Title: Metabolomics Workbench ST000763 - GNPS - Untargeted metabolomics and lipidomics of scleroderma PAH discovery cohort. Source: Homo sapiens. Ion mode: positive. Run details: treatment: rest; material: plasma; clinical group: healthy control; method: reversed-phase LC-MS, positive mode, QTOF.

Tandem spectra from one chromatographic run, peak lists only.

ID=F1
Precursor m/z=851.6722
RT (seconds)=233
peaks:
184.0735 : 5
252.1981 : 7
461.3279 : 6
464.3713 : 3
483.3766 : 6
496.3278 : 10
564.4691 : 9
582.4594 : 3
734.5381 : 3
752.5661 : 100
END

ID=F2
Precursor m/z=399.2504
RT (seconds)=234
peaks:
57.0718 : 3
88.0814 : 22
100.1119 : 12
143.0155 : 7
180.9845 : 18
199.0589 : 8
199.0729 : 29
256.9655 : 42
299.1650 : 45
338.9707 : 100
END

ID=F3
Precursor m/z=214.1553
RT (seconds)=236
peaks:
69.9608 : 23
85.0384 : 17
113.0326 : 57
127.0846 : 5
127.0932 : 21
155.0793 : 17
197.1328 : 68
214.1585 : 100
END

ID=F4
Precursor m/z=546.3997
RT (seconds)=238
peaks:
223.0510 : 8
315.2118 : 5
399.2778 : 92
427.3086 : 100
473.2252 : 25
487.2780 : 9
529.2888 : 72
529.3369 : 17
529.3563 : 5
546.4053 : 34
END

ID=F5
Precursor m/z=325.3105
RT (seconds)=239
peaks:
57.0766 : 28
84.0822 : 51
88.0784 : 35
88.1144 : 89
100.1121 : 27
127.0895 : 24
198.1708 : 30
208.1712 : 100
226.1797 : 24
325.3132 : 99
END

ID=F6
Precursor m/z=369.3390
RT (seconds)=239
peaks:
59.0604 : 2
85.0638 : 15
100.1119 : 13
185.0958 : 18
285.2892 : 10
286.1648 : 20
310.1807 : 10
324.3251 : 48
327.1954 : 16
369.3335 : 100
END

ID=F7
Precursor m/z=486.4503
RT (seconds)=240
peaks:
88.1127 : 94
100.1117 : 100
399.2499 : 8
END

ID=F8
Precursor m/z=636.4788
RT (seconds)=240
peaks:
59.0658 : 2
100.1119 : 19
184.0660 : 3
184.0752 : 11
227.1232 : 5
371.2253 : 2
600.4261 : 15
619.2557 : 31
636.4764 : 100
END

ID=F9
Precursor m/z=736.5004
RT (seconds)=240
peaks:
59.0620 : 3
100.1142 : 10
184.0717 : 6
413.2716 : 5
594.3410 : 6
617.1853 : 8
618.1845 : 10
676.3701 : 11
719.5164 : 3
736.5016 : 100
END

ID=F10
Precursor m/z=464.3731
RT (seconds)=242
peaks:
74.0980 : 100
100.1158 : 3
101.1082 : 3
207.0641 : 15
266.9911 : 9
281.0645 : 39
355.0637 : 29
429.0913 : 22
431.0993 : 11
464.3772 : 27
END

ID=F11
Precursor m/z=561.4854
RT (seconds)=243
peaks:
171.1512 : 3
419.3919 : 1
431.3718 : 2
543.4735 : 6
561.4887 : 100
END

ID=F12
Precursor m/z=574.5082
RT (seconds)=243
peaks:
297.2813 : 8
311.2909 : 6
335.3359 : 7
401.4133 : 18
419.4235 : 41
437.4357 : 90
465.4260 : 47
521.4543 : 18
539.4641 : 27
557.4747 : 100
END

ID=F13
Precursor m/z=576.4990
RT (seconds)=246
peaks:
137.1335 : 4
243.2107 : 3
279.2322 : 51
375.3244 : 5
403.3531 : 3
447.3542 : 5
489.3797 : 3
523.4534 : 6
541.4614 : 13
559.4711 : 100
END

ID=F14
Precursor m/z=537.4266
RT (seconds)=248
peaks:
59.0628 : 19
147.0662 : 6
337.2039 : 17
417.1511 : 7
433.2717 : 22
433.3093 : 2
477.3102 : 13
477.3411 : 13
520.1340 : 3
537.4251 : 100
END

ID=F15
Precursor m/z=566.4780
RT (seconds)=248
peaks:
88.1140 : 14
100.1141 : 4
135.1178 : 5
273.2607 : 4
307.2190 : 8
369.3523 : 100
461.3695 : 4
479.3461 : 5
479.3716 : 30
549.3651 : 5
END

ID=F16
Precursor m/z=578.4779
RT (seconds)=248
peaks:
100.1130 : 7
307.2230 : 8
335.2555 : 6
419.3474 : 20
461.3608 : 13
479.3736 : 93
525.4666 : 6
543.4767 : 21
561.4856 : 66
578.4792 : 100
END

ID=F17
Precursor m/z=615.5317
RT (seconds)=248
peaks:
59.0624 : 17
83.0865 : 1
100.1125 : 24
101.1172 : 8
493.3054 : 3
555.3128 : 9
555.3860 : 3
555.4233 : 24
615.5289 : 100
END

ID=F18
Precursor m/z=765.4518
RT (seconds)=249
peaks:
100.1157 : 4
133.0661 : 4
237.1632 : 3
441.1882 : 4
442.1840 : 4
532.2764 : 6
546.2581 : 6
666.3508 : 19
748.3692 : 11
765.4518 : 100
END

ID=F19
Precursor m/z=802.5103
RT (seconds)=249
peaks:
59.0598 : 1
74.0982 : 2
100.1149 : 1
184.0744 : 7
490.3787 : 8
742.3629 : 6
784.3691 : 5
784.5253 : 1
784.5530 : 1
802.5195 : 100
END

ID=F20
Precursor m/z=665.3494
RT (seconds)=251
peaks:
119.0851 : 19
133.0648 : 17
237.1638 : 32
279.1266 : 13
315.0881 : 9
441.1876 : 9
443.1500 : 12
531.2675 : 15
603.4385 : 12
665.3442 : 100
END

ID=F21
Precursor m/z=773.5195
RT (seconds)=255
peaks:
184.0738 : 4
219.1666 : 3
614.1844 : 19
614.4802 : 3
669.4886 : 2
674.1823 : 2
713.3645 : 5
713.3915 : 4
729.3814 : 2
773.5308 : 100
END

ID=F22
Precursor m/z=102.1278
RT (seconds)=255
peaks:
58.0687 : 7
60.0482 : 50
60.0845 : 14
72.0840 : 2
74.0986 : 6
102.1297 : 100
END

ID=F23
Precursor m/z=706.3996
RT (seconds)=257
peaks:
88.1113 : 10
100.1107 : 6
607.2934 : 9
607.3229 : 15
644.1465 : 12
644.2003 : 12
646.1746 : 12
646.2043 : 6
648.5128 : 26
706.4064 : 100
END

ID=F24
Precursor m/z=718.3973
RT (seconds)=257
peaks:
83.0922 : 10
100.1133 : 48
184.0829 : 14
614.1917 : 12
616.1758 : 8
617.1770 : 10
618.1874 : 37
619.1953 : 40
700.5465 : 16
718.4050 : 100
END

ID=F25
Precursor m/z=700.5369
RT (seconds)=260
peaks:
184.0723 : 7
227.1284 : 10
381.2300 : 10
399.2385 : 26
495.4087 : 17
511.4001 : 16
665.4948 : 29
683.4863 : 3
683.5164 : 3
700.5286 : 100
END

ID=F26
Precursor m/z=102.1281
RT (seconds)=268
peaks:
57.0767 : 2
58.0680 : 9
60.0477 : 55
60.0839 : 13
72.0833 : 2
74.0991 : 4
102.1295 : 100
END

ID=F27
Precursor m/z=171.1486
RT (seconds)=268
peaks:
55.0553 : 4
70.0684 : 6
72.0490 : 6
84.0803 : 15
88.0754 : 6
89.0757 : 12
129.1051 : 4
171.1470 : 100
END

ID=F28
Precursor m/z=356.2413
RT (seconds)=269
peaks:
100.1104 : 4
162.9477 : 5
164.1462 : 3
304.3027 : 9
322.3078 : 13
322.3273 : 3
338.3352 : 8
339.3449 : 100
347.2325 : 3
356.2435 : 8
END

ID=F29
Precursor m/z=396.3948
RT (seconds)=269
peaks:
59.0626 : 100
100.1094 : 3
100.1201 : 3
297.2343 : 4
338.3376 : 3
338.3506 : 4
379.1987 : 4
396.3938 : 87
END

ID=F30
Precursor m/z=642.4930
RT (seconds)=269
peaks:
119.0862 : 25
357.2599 : 5
369.2286 : 40
385.3031 : 5
453.3625 : 22
467.3736 : 37
492.3002 : 5
505.3567 : 7
625.4083 : 100
642.4858 : 85
END

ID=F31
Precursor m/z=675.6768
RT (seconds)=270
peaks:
184.0737 : 31
185.0768 : 11
186.0774 : 5
303.3047 : 5
321.3157 : 11
338.3414 : 100
675.6749 : 40
END

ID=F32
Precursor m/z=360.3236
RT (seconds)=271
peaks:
100.1083 : 1
100.1181 : 1
105.0349 : 6
163.0766 : 29
277.1532 : 1
343.0930 : 3
343.1557 : 12
360.3253 : 100
END

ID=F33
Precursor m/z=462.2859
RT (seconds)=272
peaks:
164.9824 : 7
179.0001 : 12
247.0643 : 9
261.0842 : 3
341.0156 : 11
402.0027 : 3
427.2498 : 100
445.2644 : 5
462.2860 : 4
END

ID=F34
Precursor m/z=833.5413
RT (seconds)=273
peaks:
219.1745 : 7
335.1770 : 3
417.1583 : 100
486.2287 : 4
498.2184 : 5
592.2577 : 18
648.3337 : 9
704.3846 : 9
760.4481 : 5
833.5409 : 76
END

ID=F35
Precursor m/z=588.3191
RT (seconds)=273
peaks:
83.0885 : 1
100.1113 : 12
377.0949 : 5
433.1516 : 28
588.3187 : 100
END

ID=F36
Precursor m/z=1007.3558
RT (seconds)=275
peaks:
479.0765 : 4
895.2291 : 39
951.2914 : 24
1007.3536 : 100
END

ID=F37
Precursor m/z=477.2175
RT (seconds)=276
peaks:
215.1444 : 10
223.0523 : 14
243.1752 : 4
271.2059 : 14
279.1152 : 23
305.0343 : 14
335.1772 : 45
361.0977 : 29
417.1587 : 100
477.2169 : 5
END

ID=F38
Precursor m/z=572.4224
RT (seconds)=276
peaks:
100.1127 : 10
305.1288 : 4
335.1813 : 6
361.0960 : 4
361.1946 : 12
417.1598 : 24
417.2671 : 4
473.2275 : 3
473.3188 : 24
572.4247 : 100
END

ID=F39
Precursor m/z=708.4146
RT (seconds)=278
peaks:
88.0772 : 30
88.1136 : 100
509.1856 : 7
565.2488 : 6
621.3104 : 59
706.1454 : 5
END

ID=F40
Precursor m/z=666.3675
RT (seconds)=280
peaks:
335.1772 : 2
433.1534 : 3
453.1212 : 3
509.1844 : 13
565.2460 : 9
621.3098 : 100
666.3668 : 87
END

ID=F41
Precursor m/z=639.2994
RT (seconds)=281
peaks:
223.0520 : 6
336.1812 : 7
453.1223 : 7
454.1261 : 10
509.1853 : 16
510.1879 : 33
565.2480 : 8
566.2504 : 34
621.3092 : 7
622.3116 : 100
END

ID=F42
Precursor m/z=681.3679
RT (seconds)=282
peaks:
223.0524 : 4
271.2068 : 5
279.1152 : 5
335.1781 : 8
453.1237 : 9
509.1856 : 31
565.2476 : 27
621.3093 : 100
622.3146 : 2
681.3724 : 8
END

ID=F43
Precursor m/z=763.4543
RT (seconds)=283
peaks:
143.1180 : 7
143.1542 : 100
616.1697 : 2
643.2906 : 3
703.3002 : 14
722.2509 : 2
763.4579 : 38
END

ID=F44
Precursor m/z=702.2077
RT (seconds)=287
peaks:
184.0742 : 10
223.0642 : 11
267.0010 : 15
281.0503 : 18
341.0197 : 30
355.0705 : 60
371.1000 : 53
429.0913 : 35
445.1173 : 38
702.2144 : 100
END

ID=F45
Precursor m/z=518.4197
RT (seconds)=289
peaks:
55.0600 : 2
83.0880 : 5
100.1134 : 67
419.3155 : 4
458.2958 : 3
518.4197 : 100
END

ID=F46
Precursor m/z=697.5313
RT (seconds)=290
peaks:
59.0633 : 8
577.4158 : 2
615.4128 : 2
621.3065 : 4
637.3094 : 6
637.4108 : 5
638.3463 : 2
638.4344 : 2
638.4674 : 4
697.5319 : 100
END

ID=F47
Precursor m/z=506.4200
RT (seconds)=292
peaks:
88.0758 : 63
88.1138 : 100
100.1142 : 9
321.0349 : 7
404.3636 : 10
418.3753 : 8
428.3481 : 8
446.3766 : 20
489.2141 : 25
489.3308 : 6
END

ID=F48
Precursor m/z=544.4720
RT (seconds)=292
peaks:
100.1121 : 100
184.0754 : 20
227.0030 : 27
413.2700 : 17
461.2317 : 18
484.1128 : 60
497.2979 : 37
508.3352 : 19
509.3365 : 92
526.3334 : 19
END

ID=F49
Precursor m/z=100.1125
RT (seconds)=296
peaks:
53.0427 : 4
55.0579 : 100
83.0876 : 72
100.1140 : 60
END

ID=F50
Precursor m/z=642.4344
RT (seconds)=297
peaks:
105.0716 : 13
385.2955 : 8
505.3489 : 9
601.4352 : 4
624.3165 : 6
625.3246 : 13
625.3494 : 10
625.4102 : 100
625.4445 : 10
642.4392 : 53
END

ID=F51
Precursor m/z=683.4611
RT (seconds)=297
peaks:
59.0634 : 10
511.1839 : 7
545.2659 : 6
563.2954 : 8
567.2478 : 12
623.2742 : 6
623.3252 : 52
623.4299 : 4
623.4559 : 13
683.4625 : 100
END

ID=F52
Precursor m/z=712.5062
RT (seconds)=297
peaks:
74.1012 : 3
88.0734 : 8
88.1146 : 5
100.1154 : 1
365.2153 : 2
365.2413 : 11
537.3112 : 2
537.3439 : 2
553.3230 : 9
712.5007 : 100
END

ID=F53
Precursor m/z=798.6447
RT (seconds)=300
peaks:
100.1127 : 5
184.0726 : 18
383.2405 : 18
391.2833 : 6
467.3710 : 21
681.5300 : 4
697.5205 : 7
780.5546 : 5
780.6075 : 4
798.6381 : 100
END

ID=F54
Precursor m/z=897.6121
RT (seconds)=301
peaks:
100.1110 : 9
697.5150 : 9
739.4271 : 5
786.4913 : 14
798.5521 : 9
837.5053 : 9
837.5228 : 4
839.5453 : 4
866.4706 : 4
897.6111 : 100
END

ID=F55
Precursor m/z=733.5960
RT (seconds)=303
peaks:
184.0740 : 31
675.5428 : 100
733.5999 : 13
END

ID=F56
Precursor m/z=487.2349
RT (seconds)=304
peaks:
147.0186 : 10
147.1180 : 4
165.0324 : 8
229.0006 : 5
305.0400 : 7
343.0838 : 4
361.0868 : 5
361.1053 : 2
417.1604 : 100
487.2386 : 31
END

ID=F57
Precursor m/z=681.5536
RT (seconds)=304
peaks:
453.1215 : 1
468.4803 : 2
474.4677 : 2
498.4866 : 15
509.1758 : 1
565.2596 : 4
621.3118 : 13
622.4771 : 32
639.3105 : 3
681.5500 : 100
END

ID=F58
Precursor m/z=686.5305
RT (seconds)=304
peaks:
184.0729 : 40
236.2393 : 2
474.4614 : 6
492.4726 : 6
497.3922 : 4
514.4594 : 30
638.4497 : 44
669.4090 : 2
675.5401 : 100
686.5291 : 45
END

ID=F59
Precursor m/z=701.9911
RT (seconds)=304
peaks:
184.0739 : 46
360.9865 : 51
456.2665 : 35
474.4517 : 24
474.4778 : 39
492.4751 : 100
638.4407 : 36
638.4519 : 36
663.4590 : 28
672.4769 : 42
END

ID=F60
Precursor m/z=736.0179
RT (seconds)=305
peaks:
184.0730 : 33
514.4500 : 20
638.4387 : 26
675.5428 : 24
676.5523 : 18
677.5507 : 100
697.5302 : 69
698.5258 : 13
706.0018 : 24
736.0184 : 52
END
